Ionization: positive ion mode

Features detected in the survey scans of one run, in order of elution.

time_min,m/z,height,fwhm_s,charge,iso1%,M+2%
1.27,141.962,2.7e1,9,-,-,-
1.27,384.073,2.3e1,3,-,-,-
1.28,589.067,3.1e1,4,-,-,-
1.28,489.201,1.8e1,5,-,-,-
1.28,408.002,1.6e1,6,-,-,-
1.30,514.128,6.7e1,3,-,-,-
1.31,461.214,2.1e1,3,-,-,-
1.31,174.077,1.6e1,3,-,-,-
1.32,460.202,6.7e1,3,-,-,-
1.32,276.122,2.5e1,3,-,-,-
1.32,189.043,2.1e1,7,-,-,-
1.32,101.024,2.1e1,3,-,-,-
1.33,136.062,7.6e1,3,-,-,-
1.33,124.043,3.4e1,4,-,-,-
1.33,115.041,2.5e1,14,-,-,-
1.33,113.028,2.4e1,3,-,-,-
1.34,588.058,1.7e1,6,-,-,-
1.34,189.040,2.6e1,11,-,-,-
1.34,230.989,2.5e1,4,-,-,-
1.34,589.075,2.3e1,6,-,-,-
1.35,451.050,3.3e1,2,-,-,-
1.35,130.970,2.1e1,8,-,-,-
1.36,215.014,2.5e1,4,-,-,-
1.37,185.009,6.2e1,5,-,-,-
1.37,263.021,6.1e1,4,-,-,-
1.40,141.960,2.8e1,9,-,-,-
1.40,152.057,2.4e1,5,-,-,-
1.40,307.030,1.8e1,5,-,-,-
1.42,314.971,2.1e1,8,-,-,-
1.42,453.970,2.0e1,4,-,-,-
1.43,123.046,5.6e1,7,-,-,-
1.43,408.004,2.1e1,5,-,-,-
1.44,104.054,4.8e1,6,-,-,-
1.44,123.049,4.4e1,5,-,-,-
1.44,419.971,3.9e1,4,-,-,-
1.44,191.021,2.0e1,5,-,-,-
1.45,419.964,3.5e1,8,-,-,-
1.45,113.966,1.9e1,7,-,-,-
1.45,141.959,2.2e1,3,-,-,-
1.46,544.076,2.1e1,5,-,-,-
1.47,201.957,2.0e1,4,-,-,-
1.47,128.953,1.9e1,6,-,-,-
1.48,261.061,5.5e1,14,-,-,-
1.48,405.978,4.3e1,5,-,-,-
1.49,165.055,5.6e1,13,-,-,-
1.49,462.983,4.0e1,3,-,-,-
1.49,115.037,1.7e1,10,-,-,-
1.49,320.152,1.7e1,6,-,-,-
1.49,392.972,1.7e1,4,-,-,-
1.50,450.983,5.4e1,4,-,-,-
1.50,143.035,5.0e1,5,-,-,-
1.50,125.024,4.5e1,4,-,-,-
1.50,452.989,4.2e1,4,-,-,-
1.50,141.017,4.2e1,4,-,-,-
1.50,222.061,3.6e1,3,-,-,-
1.50,244.995,2.4e1,3,-,-,-
1.50,187.109,2.3e1,8,-,-,-
1.50,485.019,1.8e1,6,-,-,-
1.50,134.047,1.6e1,7,-,-,-
1.51,452.999,3.3e1,8,-,-,-
1.51,454.987,2.6e1,3,-,-,-
1.51,588.067,2.5e1,8,-,-,-
1.51,147.031,5.0e1,4,-,-,-
1.51,247.130,4.8e1,4,-,-,-
1.51,589.074,4.3e1,7,-,-,-
1.51,442.985,4.2e1,5,-,-,-
1.51,338.185,3.5e1,2,-,-,-
1.51,435.986,2.6e1,5,-,-,-
1.51,433.972,2.2e1,3,-,-,-
1.51,874.959,1.6e1,3,-,-,-
1.52,111.009,7.8e1,5,-,-,-
1.52,157.014,6.9e1,6,-,-,-
1.52,407.032,6.2e1,3,-,-,-
1.52,189.125,4.1e1,4,-,-,-
1.52,409.028,3.8e1,2,1,24,-
1.52,201.960,2.9e1,4,-,-,-
1.52,287.974,2.7e1,5,-,-,-
1.53,406.150,4.3e1,4,-,-,-
1.53,248.033,3.6e1,4,-,-,-
1.53,263.959,2.5e1,6,-,-,-
1.54,451.995,3.3e1,5,-,-,-
1.55,673.185,7.6e1,5,1,37,-
1.55,229.158,4.6e1,4,-,-,-
1.55,568.138,3.1e1,4,-,-,-
1.56,130.050,6.6e1,10,-,-,-
1.56,365.109,3.7e1,4,-,-,-
1.57,348.072,5.6e1,5,-,-,-
1.58,127.039,2.2e1,6,-,-,-
1.60,130.967,2.8e1,10,-,-,-
1.61,261.057,3.7e1,4,-,-,-
1.62,128.950,2.2e1,5,-,-,-
1.64,228.969,3.9e1,8,-,-,-
1.64,256.132,3.1e1,9,-,-,-
1.66,228.972,4.9e1,4,-,-,-
1.66,141.960,4.7e1,18,-,-,-
1.66,129.022,1.6e1,5,-,-,-
1.67,322.083,3.3e1,3,-,-,-
1.67,261.060,2.4e1,3,-,-,-
1.67,128.953,3.3e1,9,-,-,-
1.77,365.103,2.2e1,8,-,-,-
1.78,348.072,4.5e1,4,-,-,-
1.78,166.063,3.6e1,3,-,-,-
1.79,121.065,2.9e1,4,-,-,-
1.80,141.962,5.0e1,21,-,-,-
1.80,121.069,2.0e1,4,-,-,-
1.80,364.062,1.6e1,7,-,-,-
1.81,696.085,6.8e1,3,-,-,-
1.81,515.121,2.9e1,3,-,-,-
1.81,290.571,2.1e1,6,-,-,-
1.82,385.087,6.5e1,3,-,-,-
1.82,538.127,5.1e1,7,-,-,-
1.82,697.098,3.5e1,2,-,-,-
1.82,673.166,2.0e1,5,-,-,-
1.82,278.570,1.9e1,2,-,-,-
1.82,172.061,1.8e1,4,-,-,-
1.82,152.058,1.7e1,4,-,-,-
1.83,130.967,3.0e1,10,-,-,-
1.83,556.143,2.7e1,5,-,-,-
1.83,115.042,1.7e1,4,-,-,-
1.85,229.155,7.3e1,7,-,-,-
1.86,261.056,3.3e1,3,-,-,-
1.86,159.030,2.5e1,4,-,-,-
1.88,147.046,8.8e1,6,-,-,-
1.88,119.049,5.4e1,6,1,15,-
1.88,219.137,4.4e1,7,-,-,-
1.88,189.960,4.1e1,7,-,-,-
1.88,261.984,2.6e1,4,-,-,-
1.88,539.128,1.9e1,7,-,-,-
1.88,205.119,1.9e1,5,-,-,-
1.89,666.069,8.2e1,4,1,48,-
1.89,130.049,8.0e1,4,-,-,-
1.89,241.153,5.7e1,5,-,-,-
1.89,275.568,4.3e1,4,-,-,-
1.89,213.983,3.2e1,6,-,-,-
1.89,486.124,1.7e1,5,-,-,-
1.89,213.125,1.7e1,4,-,-,-
1.89,152.056,7.6e1,3,-,-,-
1.89,298.568,5.2e1,3,-,-,-
1.89,275.020,5.1e1,5,-,-,-
1.89,290.983,3.9e1,4,-,-,-
1.89,381.082,2.8e1,2,-,-,-
1.89,215.984,1.9e1,3,-,-,-
1.90,159.029,2.8e1,5,-,-,-
1.90,221.095,2.0e1,4,-,-,-
1.90,219.052,1.8e1,8,-,-,-
1.92,189.124,3.8e1,3,-,-,-
1.92,143.120,1.7e1,2,-,-,-
1.93,170.044,4.9e1,3,-,-,-
1.94,205.037,3.8e1,8,-,-,-
1.94,169.015,3.2e1,5,-,-,-
1.95,462.249,2.9e1,4,-,-,-
1.95,614.168,1.7e1,4,-,-,-
1.97,260.163,6.2e1,5,-,-,-
1.97,121.067,2.5e1,4,-,-,-
1.99,247.130,6.0e1,8,-,-,-
1.99,158.963,4.8e1,7,-,-,-
1.99,411.015,2.6e1,2,-,-,-
2.00,311.124,2.7e1,4,-,-,-
2.01,233.149,5.9e1,3,-,-,-
2.03,258.147,3.1e1,2,-,-,-
2.03,153.064,2.3e1,3,-,-,-
2.04,116.072,3.5e1,6,-,-,-
2.05,133.105,7.4e1,3,-,-,-
2.05,288.203,4.1e1,3,-,-,-
2.05,137.052,2.5e1,4,-,-,-
2.05,613.163,1.6e1,5,-,-,-
2.07,193.126,1.7e1,3,-,-,-
2.09,130.970,3.9e1,15,-,-,-
2.09,241.161,2.7e1,4,-,-,-
2.09,143.960,1.9e1,8,-,-,-
2.11,246.148,2.6e1,3,-,-,-
2.12,141.960,4.3e1,8,-,-,-
2.12,215.138,1.7e1,4,-,-,-
2.13,334.164,8.4e1,3,-,-,-
2.15,307.077,2.2e1,5,-,-,-
2.15,422.114,1.8e1,3,-,-,-
2.16,203.139,3.0e1,3,-,-,-
2.16,111.027,2.0e1,4,-,-,-
2.16,366.138,1.9e1,3,-,-,-
2.17,478.112,4.0e1,3,-,-,-
2.20,141.961,4.6e1,37,-,-,-
2.20,569.140,2.1e1,3,-,-,-
2.23,150.057,3.1e1,2,-,-,-
2.24,269.120,3.7e1,4,-,-,-
2.25,306.167,2.1e1,4,-,-,-
2.26,160.077,4.6e1,4,-,-,-
2.26,130.969,4.3e1,7,-,-,-
2.27,335.134,8.5e1,3,-,-,-
2.27,296.128,3.4e1,4,-,-,-
2.28,166.088,2.1e1,8,-,-,-
2.29,253.122,2.0e1,5,-,-,-
2.29,540.128,2.0e1,5,-,-,-
2.30,539.139,3.1e1,4,-,-,-
2.30,356.025,2.4e1,3,-,-,-
2.32,189.124,8.2e1,3,-,-,-
2.32,130.967,4.9e1,9,-,-,-
2.32,388.221,4.3e1,4,-,-,-
2.35,128.953,4.7e1,9,-,-,-
2.36,215.142,4.6e1,7,-,-,-
2.36,314.185,3.3e1,4,-,-,-
